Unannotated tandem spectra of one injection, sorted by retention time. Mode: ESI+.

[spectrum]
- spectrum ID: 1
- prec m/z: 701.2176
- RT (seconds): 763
"M/Z","abundance"
"116.052","196"
"172.115","857"
"173.117","108"
"204.087","105"
"286.035","54"
"299.996","136"
"301.992","78"
"318.008","298"
"319.008","49"
"320.004","143"
"400.085","59"
"402.080","46"
"439.133","221"
"440.137","47"
"441.127","72"
"471.103","396"
"472.106","98"
"473.103","384"
"474.107","66"
"586.167","80"
"588.161","100"
"701.223","999"

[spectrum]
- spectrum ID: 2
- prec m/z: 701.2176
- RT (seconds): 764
"M/Z","abundance"
"116.052","156"
"140.141","113"
"172.115","999"
"174.108","74"
"204.086","90"
"286.034","73"
"300.998","71"
"301.997","126"
"318.005","344"
"320.006","202"
"328.003","91"
"357.288","97"
"365.301","74"
"421.351","97"
"439.134","301"
"440.133","74"
"441.127","159"
"471.105","349"
"472.104","237"
"473.101","330"
"586.158","136"
"701.220","970"

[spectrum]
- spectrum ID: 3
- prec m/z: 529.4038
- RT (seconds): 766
"M/Z","abundance"
"125.073","71"
"131.159","71"
"147.120","62"
"150.128","128"
"151.129","70"
"162.990","63"
"189.148","65"
"195.059","64"
"196.111","65"
"225.058","67"
"243.145","70"
"269.189","70"
"415.242","64"
"423.163","64"
"424.310","96"
"463.322","69"
"489.088","84"
"490.098","78"
"491.310","67"
"509.308","72"
"527.446","79"
"529.407","999"

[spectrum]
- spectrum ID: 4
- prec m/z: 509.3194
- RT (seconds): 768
"M/Z","abundance"
"150.131","74"
"169.132","64"
"171.118","51"
"172.111","52"
"212.203","55"
"213.184","52"
"229.103","49"
"270.985","54"
"296.085","60"
"315.209","55"
"321.216","52"
"343.859","58"
"439.321","58"
"441.311","51"
"457.446","50"
"465.337","49"
"466.334","65"
"492.309","51"
"504.254","52"
"507.304","64"
"507.348","57"
"509.322","999"

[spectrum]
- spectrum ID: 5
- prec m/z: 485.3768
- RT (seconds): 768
"M/Z","abundance"
"122.097","128"
"123.042","142"
"133.083","134"
"144.078","128"
"172.113","140"
"186.021","126"
"189.085","122"
"190.969","119"
"226.176","122"
"243.139","124"
"282.282","146"
"283.252","132"
"288.177","122"
"299.279","117"
"317.251","119"
"341.240","128"
"422.197","136"
"442.288","115"
"447.330","200"
"462.307","119"
"483.287","122"
"485.381","999"

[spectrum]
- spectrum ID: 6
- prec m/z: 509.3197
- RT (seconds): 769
"M/Z","abundance"
"116.053","67"
"117.059","67"
"150.126","105"
"165.083","62"
"166.087","59"
"172.117","104"
"187.147","57"
"212.205","55"
"270.307","53"
"296.089","77"
"301.213","50"
"351.186","52"
"465.341","68"
"467.197","58"
"471.103","56"
"475.324","59"
"481.283","93"
"489.431","52"
"506.464","67"
"507.307","90"
"507.424","74"
"509.323","999"

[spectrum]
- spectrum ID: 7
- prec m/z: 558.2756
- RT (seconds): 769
"M/Z","abundance"
"109.103","93"
"135.004","137"
"150.129","94"
"151.130","107"
"155.070","81"
"201.013","90"
"226.949","107"
"233.017","244"
"262.161","82"
"300.230","90"
"301.324","111"
"366.270","85"
"386.031","87"
"479.270","84"
"486.374","82"
"489.227","110"
"491.327","87"
"493.325","128"
"493.369","87"
"543.648","88"
"556.268","117"
"558.276","999"

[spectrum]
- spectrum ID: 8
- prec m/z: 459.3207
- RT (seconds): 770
"M/Z","abundance"
"109.101","41"
"123.124","46"
"150.123","44"
"184.069","44"
"201.157","50"
"213.128","42"
"222.121","44"
"234.168","52"
"270.228","40"
"271.241","43"
"301.148","39"
"343.257","38"
"399.245","38"
"417.285","53"
"419.289","41"
"419.335","44"
"434.305","45"
"445.298","47"
"456.342","41"
"457.291","113"
"457.340","75"
"459.321","999"

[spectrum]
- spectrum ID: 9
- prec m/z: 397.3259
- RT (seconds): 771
"M/Z","abundance"
"139.133","92"
"146.101","93"
"184.076","105"
"190.967","98"
"195.039","92"
"205.122","103"
"213.169","125"
"223.103","78"
"240.190","105"
"272.241","80"
"273.217","87"
"337.303","78"
"349.908","87"
"356.134","90"
"356.352","85"
"375.337","97"
"375.831","98"
"378.026","82"
"384.324","100"
"395.286","158"
"395.339","110"
"397.326","999"

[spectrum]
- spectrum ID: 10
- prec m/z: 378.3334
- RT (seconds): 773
"M/Z","abundance"
"377.298","13"
"378.297","131"
"378.334","999"

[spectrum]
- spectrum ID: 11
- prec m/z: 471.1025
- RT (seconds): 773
"M/Z","abundance"
"81.024","42"
"96.089","40"
"116.052","105"
"130.062","37"
"143.078","40"
"170.951","39"
"172.085","37"
"172.114","261"
"191.767","38"
"200.951","40"
"270.979","54"
"287.238","38"
"299.037","36"
"372.236","40"
"429.197","38"
"435.396","37"
"468.358","116"
"468.452","109"
"469.245","43"
"469.379","97"
"469.463","42"
"471.102","999"

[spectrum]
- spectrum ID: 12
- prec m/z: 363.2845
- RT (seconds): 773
"M/Z","abundance"
"90.973","92"
"105.068","94"
"124.082","88"
"138.999","89"
"149.023","92"
"150.124","81"
"153.032","96"
"158.963","84"
"167.991","148"
"199.183","100"
"207.105","81"
"226.954","178"
"306.131","88"
"320.289","148"
"321.294","94"
"323.191","84"
"323.289","223"
"324.294","145"
"325.291","102"
"361.146","80"
"361.312","89"
"363.285","999"

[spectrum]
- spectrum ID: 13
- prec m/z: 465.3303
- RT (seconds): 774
"M/Z","abundance"
"172.114","100"
"183.183","88"
"198.111","59"
"244.085","66"
"259.161","61"
"260.107","59"
"311.296","74"
"315.187","58"
"378.292","56"
"378.334","84"
"383.356","57"
"424.337","69"
"426.282","62"
"427.253","56"
"427.306","80"
"446.259","64"
"447.320","77"
"462.337","88"
"463.150","88"
"463.326","248"
"463.402","85"
"465.330","999"

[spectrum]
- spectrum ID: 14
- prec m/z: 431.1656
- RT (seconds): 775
"M/Z","abundance"
"116.054","101"
"172.117","290"
"173.122","37"
"227.080","999"
"228.082","123"
"229.077","101"
"245.090","74"
"316.125","28"
"431.171","905"

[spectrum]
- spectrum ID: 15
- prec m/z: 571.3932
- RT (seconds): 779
"M/Z","abundance"
"116.056","214"
"128.156","108"
"150.133","103"
"172.122","609"
"173.126","127"
"179.148","246"
"187.154","120"
"206.110","796"
"207.109","145"
"210.104","89"
"303.276","120"
"325.191","86"
"331.272","233"
"332.273","150"
"348.299","999"
"349.307","144"
"365.886","92"
"366.311","471"
"367.312","131"
"435.955","86"
"553.407","199"
"569.350","88"

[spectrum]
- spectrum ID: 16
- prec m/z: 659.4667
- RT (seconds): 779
"M/Z","abundance"
"206.013","163"
"218.121","160"
"226.956","151"
"253.027","158"
"283.214","182"
"313.127","163"
"326.185","141"
"341.192","160"
"345.251","144"
"359.230","391"
"375.204","264"
"375.228","192"
"383.202","144"
"422.881","163"
"424.217","146"
"605.386","163"
"620.435","153"
"627.412","146"
"628.924","230"
"656.323","999"
"657.326","407"
"657.422","182"

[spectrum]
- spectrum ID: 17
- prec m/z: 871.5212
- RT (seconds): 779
"M/Z","abundance"
"172.119","85"
"226.081","58"
"227.084","245"
"229.081","55"
"431.176","639"
"432.181","297"
"433.173","158"
"447.359","90"
"459.336","184"
"460.337","114"
"461.349","247"
"462.361","105"
"463.364","999"
"464.129","57"
"464.366","428"
"465.349","284"
"466.348","75"
"471.118","74"
"517.346","78"
"522.612","59"
"684.941","76"
"835.534","76"

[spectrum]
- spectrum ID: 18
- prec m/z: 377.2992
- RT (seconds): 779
"M/Z","abundance"
"107.968","510"
"121.104","597"
"140.059","478"
"149.024","413"
"156.143","369"
"167.996","695"
"172.117","510"
"202.169","793"
"203.181","565"
"216.173","510"
"226.953","337"
"231.218","337"
"241.195","380"
"295.311","489"
"317.286","999"
"318.289","510"
"319.267","597"
"375.215","391"
"375.245","478"
"375.293","554"
"375.345","380"
"375.379","445"

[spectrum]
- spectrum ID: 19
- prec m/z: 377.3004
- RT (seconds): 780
"M/Z","abundance"
"137.137","21"
"140.051","31"
"152.070","22"
"157.065","21"
"163.114","20"
"172.113","28"
"175.031","28"
"194.108","20"
"222.048","22"
"226.951","33"
"235.206","26"
"237.029","29"
"240.047","26"
"252.151","31"
"317.278","61"
"346.172","22"
"355.259","28"
"372.693","21"
"375.244","23"
"375.271","26"
"375.329","42"
"377.304","999"

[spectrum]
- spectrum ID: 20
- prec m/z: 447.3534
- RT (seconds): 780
"M/Z","abundance"
"109.101","67"
"123.116","62"
"129.092","69"
"135.116","76"
"148.123","70"
"150.131","129"
"167.938","65"
"167.994","839"
"168.998","74"
"169.994","145"
"179.144","65"
"185.150","64"
"196.129","63"
"226.955","88"
"358.274","73"
"362.895","63"
"377.303","65"
"379.319","84"
"380.319","63"
"445.310","97"
"445.362","98"
"447.358","999"

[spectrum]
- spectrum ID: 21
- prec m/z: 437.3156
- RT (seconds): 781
"M/Z","abundance"
"165.110","40"
"169.103","31"
"173.054","34"
"187.113","34"
"200.115","40"
"205.084","33"
"218.921","36"
"229.072","34"
"238.179","34"
"252.030","33"
"252.169","32"
"268.262","199"
"269.267","41"
"369.273","57"
"369.333","37"
"379.284","36"
"421.341","47"
"422.349","66"
"434.393","150"
"435.320","68"
"435.391","59"
"437.313","999"

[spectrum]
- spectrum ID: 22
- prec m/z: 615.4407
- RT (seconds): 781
"M/Z","abundance"
"130.160","46"
"136.111","56"
"151.136","30"
"173.079","34"
"206.011","109"
"217.102","40"
"295.059","45"
"296.062","32"
"357.172","31"
"391.313","33"
"428.331","46"
"479.343","28"
"496.238","33"
"506.256","55"
"507.276","31"
"547.367","32"
"576.286","31"
"593.362","32"
"611.862","30"
"612.270","114"
"613.275","140"
"615.437","999"

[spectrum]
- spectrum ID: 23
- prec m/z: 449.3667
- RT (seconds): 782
"M/Z","abundance"
"123.110","21"
"124.019","19"
"125.092","19"
"125.132","21"
"136.115","20"
"150.136","19"
"158.964","19"
"167.991","365"
"168.995","80"
"169.131","19"
"169.986","48"
"170.989","20"
"176.995","19"
"195.110","19"
"213.098","19"
"310.308","76"
"312.310","19"
"408.300","20"
"416.306","21"
"447.315","57"
"447.357","64"
"449.368","999"

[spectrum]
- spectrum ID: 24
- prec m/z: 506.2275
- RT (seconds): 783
"M/Z","abundance"
"116.053","88"
"150.126","61"
"172.115","472"
"172.990","93"
"173.116","142"
"174.110","63"
"260.090","38"
"273.099","50"
"302.137","63"
"311.292","87"
"312.295","35"
"334.112","34"
"462.295","48"
"463.312","68"
"463.351","49"
"465.326","69"
"503.057","67"
"503.423","42"
"504.291","34"
"504.406","44"
"504.443","37"
"506.225","999"

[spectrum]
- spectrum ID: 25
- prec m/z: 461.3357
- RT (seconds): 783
"M/Z","abundance"
"95.082","29"
"116.048","31"
"140.143","39"
"150.126","133"
"150.150","32"
"161.097","33"
"172.111","74"
"190.052","42"
"227.073","28"
"236.051","39"
"271.236","38"
"296.176","29"
"296.290","29"
"329.238","30"
"382.224","28"
"420.090","33"
"420.313","28"
"422.305","32"
"458.318","35"
"459.319","408"
"459.469","29"
"461.335","999"

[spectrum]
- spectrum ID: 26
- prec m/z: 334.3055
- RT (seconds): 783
"M/Z","abundance"
"149.040","63"
"149.129","53"
"150.126","209"
"197.973","44"
"225.190","75"
"233.147","52"
"249.924","60"
"264.082","51"
"274.259","64"
"279.089","59"
"305.193","56"
"307.146","67"
"316.108","53"
"319.287","51"
"332.286","60"
"332.319","37"
"334.305","999"

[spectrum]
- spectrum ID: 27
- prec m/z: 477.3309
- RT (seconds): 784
"M/Z","abundance"
"116.054","57"
"125.127","25"
"136.112","24"
"150.122","34"
"167.988","33"
"172.113","54"
"181.120","23"
"243.047","28"
"274.051","25"
"274.125","39"
"284.296","26"
"417.260","22"
"429.309","24"
"437.285","26"
"439.284","31"
"461.310","22"
"461.336","35"
"463.250","22"
"475.097","35"
"475.315","186"
"475.407","29"
"477.328","999"

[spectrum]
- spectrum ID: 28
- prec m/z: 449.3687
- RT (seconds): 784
"M/Z","abundance"
"113.072","75"
"135.114","77"
"139.146","81"
"167.992","999"
"168.996","131"
"177.006","79"
"221.227","74"
"226.954","82"
"243.935","72"
"246.228","78"
"287.195","74"
"294.117","78"
"296.144","70"
"305.276","70"
"335.234","70"
"407.283","145"
"407.331","81"
"416.317","74"
"434.189","87"
"447.272","70"
"447.327","339"
"449.366","973"

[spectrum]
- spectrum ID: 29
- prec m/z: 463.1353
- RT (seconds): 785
"M/Z","abundance"
"96.092","94"
"116.053","98"
"139.133","271"
"150.122","318"
"167.995","195"
"170.025","104"
"172.114","550"
"227.078","369"
"236.056","580"
"238.055","107"
"259.047","688"
"260.049","157"
"310.312","125"
"311.295","141"
"349.365","95"
"420.298","115"
"421.315","192"
"423.260","137"
"425.285","123"
"460.326","315"
"461.336","999"
"463.129","834"

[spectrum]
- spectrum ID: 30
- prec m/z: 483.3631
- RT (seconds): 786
"M/Z","abundance"
"105.029","27"
"107.968","27"
"116.051","65"
"150.125","63"
"156.149","27"
"167.994","29"
"172.117","46"
"206.105","29"
"274.140","31"
"279.151","40"
"437.341","27"
"438.287","31"
"439.351","34"
"441.285","28"
"441.316","27"
"443.301","27"
"445.304","41"
"480.291","36"
"480.344","52"
"480.449","38"
"481.357","42"
"483.360","999"

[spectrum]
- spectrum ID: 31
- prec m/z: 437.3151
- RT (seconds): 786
"M/Z","abundance"
"149.132","40"
"172.119","52"
"189.162","63"
"217.160","38"
"220.079","32"
"236.055","71"
"248.110","34"
"256.271","35"
"266.155","32"
"282.279","32"
"295.200","54"
"310.307","93"
"337.219","33"
"360.321","39"
"361.234","33"
"391.321","36"
"395.289","36"
"397.315","34"
"419.341","60"
"435.170","33"
"435.325","173"
"437.313","999"

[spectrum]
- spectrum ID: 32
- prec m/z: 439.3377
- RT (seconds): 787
"M/Z","abundance"
"157.105","87"
"163.111","79"
"172.114","92"
"177.158","136"
"184.884","77"
"197.130","75"
"202.084","98"
"216.915","77"
"236.053","276"
"250.084","77"
"258.154","77"
"266.174","88"
"296.219","100"
"310.310","193"
"401.272","157"
"421.338","88"
"422.291","79"
"423.318","77"
"436.317","101"
"437.234","77"
"437.311","730"
"439.335","999"

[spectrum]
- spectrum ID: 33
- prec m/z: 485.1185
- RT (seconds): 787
"M/Z","abundance"
"135.101","98"
"150.125","374"
"153.134","85"
"172.113","415"
"177.047","136"
"187.071","86"
"211.031","92"
"265.970","92"
"296.134","98"
"300.061","89"
"311.294","101"
"317.184","83"
"325.198","91"
"388.287","83"
"443.297","89"
"445.289","92"
"447.311","153"
"448.339","97"
"456.186","83"
"482.367","151"
"483.357","539"
"485.112","999"

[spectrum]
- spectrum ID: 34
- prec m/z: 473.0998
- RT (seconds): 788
"M/Z","abundance"
"116.051","193"
"122.095","43"
"128.142","46"
"150.126","68"
"158.097","45"
"172.112","483"
"173.116","66"
"200.950","49"
"264.246","52"
"268.017","39"
"270.016","41"
"270.971","43"
"288.030","51"
"306.098","71"
"387.228","39"
"395.255","45"
"397.140","46"
"471.100","999"
"471.242","452"
"471.324","93"
"471.370","68"
"473.096","912"

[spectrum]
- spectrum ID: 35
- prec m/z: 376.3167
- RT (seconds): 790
"M/Z","abundance"
"107.965","25"
"121.095","21"
"145.100","25"
"158.959","18"
"165.158","25"
"167.989","29"
"209.205","21"
"223.128","24"
"268.178","16"
"283.239","16"
"285.249","28"
"296.144","21"
"299.196","18"
"317.270","54"
"318.280","16"
"334.300","28"
"335.292","21"
"337.277","23"
"372.693","19"
"374.294","48"
"374.347","21"
"376.314","999"

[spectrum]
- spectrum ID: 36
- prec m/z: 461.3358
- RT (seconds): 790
"M/Z","abundance"
"97.064","31"
"122.095","29"
"226.952","40"
"259.051","34"
"262.035","31"
"287.148","30"
"309.995","36"
"321.230","35"
"323.206","38"
"326.900","33"
"338.287","38"
"371.124","34"
"403.294","30"
"403.344","35"
"419.359","38"
"421.306","33"
"423.304","35"
"423.330","34"
"433.293","34"
"447.312","31"
"459.319","279"
"461.332","999"

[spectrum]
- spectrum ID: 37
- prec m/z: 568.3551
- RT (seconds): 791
"M/Z","abundance"
"116.049","51"
"150.126","98"
"156.135","54"
"162.085","34"
"172.113","74"
"210.091","40"
"211.101","34"
"212.102","57"
"224.103","156"
"225.104","82"
"242.120","54"
"335.260","41"
"336.272","40"
"367.234","106"
"367.410","35"
"368.239","91"
"439.195","66"
"479.254","34"
"489.341","34"
"501.331","46"
"565.467","48"
"568.352","999"

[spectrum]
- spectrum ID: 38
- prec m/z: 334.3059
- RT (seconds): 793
"M/Z","abundance"
"121.093","62"
"129.985","61"
"130.987","69"
"135.108","78"
"146.061","47"
"150.129","66"
"151.812","33"
"199.139","60"
"219.209","70"
"254.246","46"
"282.279","53"
"299.307","89"
"303.304","100"
"319.297","44"
"332.325","51"
"334.303","999"

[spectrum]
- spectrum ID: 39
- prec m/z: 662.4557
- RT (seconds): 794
"M/Z","abundance"
"150.127","92"
"226.943","95"
"311.258","102"
"322.268","97"
"324.193","151"
"327.188","90"
"350.305","137"
"357.194","141"
"359.215","340"
"360.222","112"
"361.220","98"
"464.093","98"
"644.601","101"
"646.634","122"
"658.397","122"
"658.926","147"
"659.420","286"
"659.751","111"
"660.406","106"
"660.439","151"
"660.571","163"
"662.450","999"

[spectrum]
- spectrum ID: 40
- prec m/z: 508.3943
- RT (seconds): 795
"M/Z","abundance"
"97.062","73"
"147.109","55"
"150.127","115"
"171.130","67"
"199.934","72"
"228.171","57"
"237.027","74"
"257.307","69"
"258.935","66"
"261.136","54"
"291.080","63"
"303.158","57"
"448.343","62"
"464.353","55"
"465.327","78"
"467.347","57"
"492.321","55"
"505.337","84"
"505.447","55"
"506.291","66"
"506.557","57"
"508.389","999"

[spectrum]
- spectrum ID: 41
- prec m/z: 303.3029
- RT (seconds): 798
"M/Z","abundance"
"107.082","705"
"112.071","705"
"135.116","632"
"246.105","573"
"285.215","925"
"287.168","999"
"296.363","720"
"301.065","764"
"301.293","852"

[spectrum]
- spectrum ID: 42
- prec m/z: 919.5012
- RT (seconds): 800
"M/Z","abundance"
"116.054","43"
"155.066","45"
"158.961","50"
"216.952","44"
"378.908","41"
"447.896","41"
"454.381","41"
"461.336","98"
"462.345","98"
"465.341","162"
"466.345","80"
"471.241","999"
"472.241","247"
"473.243","102"
"474.242","52"
"475.084","59"
"475.382","396"
"476.384","49"
"477.352","61"
"479.344","136"
"480.351","51"
"524.590","51"

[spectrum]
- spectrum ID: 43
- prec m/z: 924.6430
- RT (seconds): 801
"M/Z","abundance"
"211.140","50"
"226.944","51"
"336.927","49"
"462.365","47"
"465.343","62"
"471.237","329"
"472.243","128"
"473.237","70"
"473.338","59"
"474.161","49"
"475.380","999"
"476.330","56"
"476.382","363"
"477.326","76"
"477.386","87"
"478.344","77"
"479.344","104"
"480.346","79"
"487.475","53"
"650.829","51"
"847.529","52"
"922.019","48"

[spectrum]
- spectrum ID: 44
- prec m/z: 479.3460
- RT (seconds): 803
"M/Z","abundance"
"199.029","53"
"244.942","47"
"271.237","46"
"274.126","59"
"278.217","49"
"281.189","54"
"309.294","46"
"327.210","47"
"418.284","54"
"439.129","62"
"440.200","66"
"442.296","46"
"461.337","94"
"466.818","51"
"476.110","57"
"476.323","101"
"476.381","83"
"477.088","83"
"477.208","46"
"477.328","892"
"477.395","394"
"479.344","999"

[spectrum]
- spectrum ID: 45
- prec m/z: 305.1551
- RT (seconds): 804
"M/Z","abundance"
"109.102","79"
"173.119","79"
"220.924","67"
"233.228","104"
"237.006","90"
"288.160","98"
"305.153","999"

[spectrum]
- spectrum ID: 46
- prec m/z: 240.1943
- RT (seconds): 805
"M/Z","abundance"
"109.064","61"
"123.078","83"
"125.098","71"
"135.114","97"
"139.110","77"
"152.111","97"
"173.079","65"
"173.947","62"
"180.165","77"
"181.154","109"
"205.191","42"
"222.112","59"
"222.180","29"
"238.128","125"
"240.191","999"

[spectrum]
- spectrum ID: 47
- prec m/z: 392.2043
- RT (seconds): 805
"M/Z","abundance"
"109.074","77"
"123.116","73"
"135.016","178"
"137.130","79"
"149.018","145"
"150.020","93"
"158.966","69"
"166.979","77"
"167.992","999"
"168.996","66"
"169.993","66"
"175.149","77"
"200.949","83"
"204.089","136"
"226.943","94"
"236.140","81"
"265.266","77"
"284.953","90"
"350.294","77"
"390.190","74"
"390.256","133"
"392.203","730"

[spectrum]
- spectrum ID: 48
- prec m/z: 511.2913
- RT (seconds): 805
"M/Z","abundance"
"116.051","192"
"153.011","173"
"156.136","195"
"172.112","156"
"243.054","159"
"284.284","173"
"328.057","278"
"337.200","167"
"378.335","159"
"425.314","161"
"467.336","161"
"471.335","186"
"472.279","545"
"473.291","200"
"491.447","161"
"508.229","153"
"508.377","164"
"508.477","153"
"508.571","999"
"509.316","470"
"509.578","456"
"511.288","340"

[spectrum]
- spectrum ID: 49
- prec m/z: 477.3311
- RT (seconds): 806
"M/Z","abundance"
"116.052","47"
"134.003","51"
"150.127","45"
"165.969","47"
"180.015","58"
"191.121","51"
"194.011","47"
"216.924","55"
"229.083","45"
"259.983","49"
"270.974","117"
"311.292","61"
"407.330","49"
"437.283","67"
"437.387","48"
"461.334","57"
"474.096","89"
"474.330","57"
"475.092","179"
"475.315","179"
"475.377","215"
"477.328","999"

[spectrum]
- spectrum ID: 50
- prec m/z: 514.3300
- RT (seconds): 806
"M/Z","abundance"
"116.052","109"
"136.118","99"
"158.961","87"
"172.111","200"
"181.082","90"
"184.883","92"
"226.951","85"
"273.132","90"
"275.194","104"
"327.182","88"
"362.918","95"
"439.274","109"
"459.332","88"
"471.333","88"
"472.281","418"
"473.282","114"
"474.274","138"
"475.311","239"
"477.324","175"
"512.370","125"
"512.514","129"
"514.324","999"

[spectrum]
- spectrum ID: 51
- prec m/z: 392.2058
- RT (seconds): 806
"M/Z","abundance"
"95.085","84"
"135.010","54"
"136.017","49"
"149.012","55"
"167.990","999"
"168.078","59"
"168.994","119"
"169.988","173"
"172.115","56"
"176.140","73"
"186.883","74"
"200.937","53"
"215.173","58"
"226.952","63"
"247.121","52"
"280.202","60"
"349.268","69"
"349.684","52"
"356.825","50"
"372.263","50"
"390.289","59"
"392.201","799"

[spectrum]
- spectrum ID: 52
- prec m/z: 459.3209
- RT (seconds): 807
"M/Z","abundance"
"90.974","59"
"124.080","84"
"149.131","70"
"150.129","72"
"160.117","72"
"174.057","59"
"195.051","121"
"226.944","61"
"272.241","74"
"294.181","64"
"309.171","60"
"354.254","65"
"389.244","72"
"391.331","74"
"400.311","86"
"417.312","91"
"439.350","90"
"441.371","60"
"456.462","127"
"457.333","519"
"457.463","74"
"459.316","999"

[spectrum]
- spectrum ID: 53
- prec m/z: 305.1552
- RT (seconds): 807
"M/Z","abundance"
"107.088","93"
"122.093","73"
"148.028","56"
"164.126","78"
"252.990","103"
"253.079","32"
"266.148","38"
"287.259","45"
"288.167","64"
"288.897","57"
"302.098","47"
"303.116","71"
"303.140","188"
"303.179","92"
"303.223","50"
"305.153","999"

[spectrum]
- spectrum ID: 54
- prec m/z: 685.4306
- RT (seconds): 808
"M/Z","abundance"
"128.949","88"
"138.051","121"
"144.042","89"
"150.125","170"
"172.113","227"
"173.074","166"
"184.075","99"
"224.232","95"
"230.039","85"
"352.922","112"
"371.181","95"
"428.245","105"
"468.116","133"
"477.126","92"
"480.120","148"
"481.128","96"
"483.117","137"
"618.415","89"
"643.302","123"
"682.455","88"
"683.404","96"
"685.430","999"

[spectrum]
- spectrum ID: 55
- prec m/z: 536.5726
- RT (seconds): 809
"M/Z","abundance"
"116.051","89"
"150.132","63"
"151.127","75"
"172.114","64"
"174.123","49"
"196.111","55"
"216.922","50"
"223.035","52"
"227.144","52"
"284.294","127"
"285.297","55"
"286.029","51"
"299.299","75"
"309.017","49"
"333.186","52"
"435.803","56"
"471.100","162"
"473.094","92"
"493.331","87"
"495.336","67"
"534.402","71"
"536.570","999"

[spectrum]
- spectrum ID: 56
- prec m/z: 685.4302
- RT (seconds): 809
"M/Z","abundance"
"148.937","83"
"150.128","109"
"239.962","90"
"296.157","72"
"389.216","76"
"441.279","70"
"454.211","72"
"465.310","71"
"473.342","76"
"479.872","80"
"480.127","130"
"482.113","231"
"485.263","83"
"489.313","75"
"535.846","75"
"551.376","73"
"568.385","70"
"644.322","80"
"682.443","166"
"683.416","79"
"683.458","88"
"685.424","999"

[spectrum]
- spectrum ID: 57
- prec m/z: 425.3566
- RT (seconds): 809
"M/Z","abundance"
"136.117","11"
"137.136","13"
"138.128","12"
"145.103","29"
"161.015","16"
"168.099","14"
"184.970","12"
"204.089","12"
"215.100","12"
"220.114","11"
"260.134","12"
"260.176","11"
"270.978","13"
"273.211","13"
"366.319","13"
"381.263","14"
"381.329","11"
"406.326","13"
"410.187","12"
"423.324","25"
"423.358","16"
"425.354","999"

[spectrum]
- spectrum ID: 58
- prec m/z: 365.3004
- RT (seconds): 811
"M/Z","abundance"
"158.960","442"
"170.190","201"
"173.074","229"
"199.968","194"
"226.951","306"
"227.951","244"
"243.940","174"
"280.292","232"
"301.206","229"
"307.316","186"
"320.847","229"
"323.270","205"
"324.326","174"
"326.340","174"
"327.225","271"
"329.316","194"
"338.250","190"
"347.323","190"
"363.183","225"
"363.251","182"
"363.286","306"
"365.297","999"

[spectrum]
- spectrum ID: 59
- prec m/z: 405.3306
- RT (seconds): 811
"M/Z","abundance"
"93.068","33"
"107.072","37"
"125.004","30"
"135.001","97"
"136.003","31"
"157.095","34"
"158.071","35"
"163.024","33"
"181.098","36"
"184.073","31"
"185.130","39"
"193.099","31"
"203.180","31"
"225.892","43"
"241.215","34"
"345.305","44"
"362.337","93"
"384.913","37"
"388.309","35"
"403.214","40"
"403.296","146"
"405.326","999"

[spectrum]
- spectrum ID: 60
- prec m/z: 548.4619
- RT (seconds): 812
"M/Z","abundance"
"130.156","57"
"134.998","78"
"150.127","105"
"158.956","63"
"290.251","61"
"294.157","58"
"323.243","76"
"333.984","68"
"342.013","175"
"406.353","76"
"441.291","66"
"460.292","57"
"479.340","140"
"482.334","59"
"509.306","84"
"509.357","110"
"545.370","107"
"546.305","89"
"546.348","142"
"546.409","73"
"546.486","70"
"548.455","999"

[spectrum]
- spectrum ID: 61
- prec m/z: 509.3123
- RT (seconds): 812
"M/Z","abundance"
"136.003","161"
"177.039","156"
"191.151","163"
"244.220","309"
"257.930","150"
"345.151","197"
"395.254","179"
"401.217","166"
"415.354","171"
"441.292","999"
"442.296","457"
"443.307","156"
"457.286","215"
"465.345","233"
"467.318","439"
"468.322","239"
"470.329","265"
"506.342","226"
"507.323","304"
"507.418","239"
"507.477","202"
"509.310","898"

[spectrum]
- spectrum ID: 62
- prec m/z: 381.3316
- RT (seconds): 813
"M/Z","abundance"
"107.969","39"
"123.076","39"
"123.116","39"
"124.085","32"
"137.129","34"
"139.145","31"
"150.124","47"
"151.146","65"
"177.127","28"
"187.109","77"
"243.940","31"
"245.943","34"
"253.205","31"
"256.259","35"
"322.340","32"
"338.345","54"
"347.280","29"
"366.367","122"
"366.418","32"
"367.350","192"
"379.300","57"
"381.328","999"

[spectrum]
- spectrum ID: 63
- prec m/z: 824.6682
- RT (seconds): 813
"M/Z","abundance"
"172.112","38"
"184.070","41"
"189.145","34"
"250.041","38"
"270.968","50"
"315.147","100"
"316.154","61"
"381.331","45"
"405.325","43"
"406.359","317"
"407.365","108"
"439.271","36"
"440.285","44"
"441.291","999"
"442.293","478"
"443.297","114"
"454.211","35"
"463.348","110"
"464.357","36"
"471.102","65"
"472.106","38"
"473.095","63"

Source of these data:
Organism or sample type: Actinomyces meyeri
Mass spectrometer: maXis
Material: biofilm extract
Title: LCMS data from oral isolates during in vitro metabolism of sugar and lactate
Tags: oral bacteria
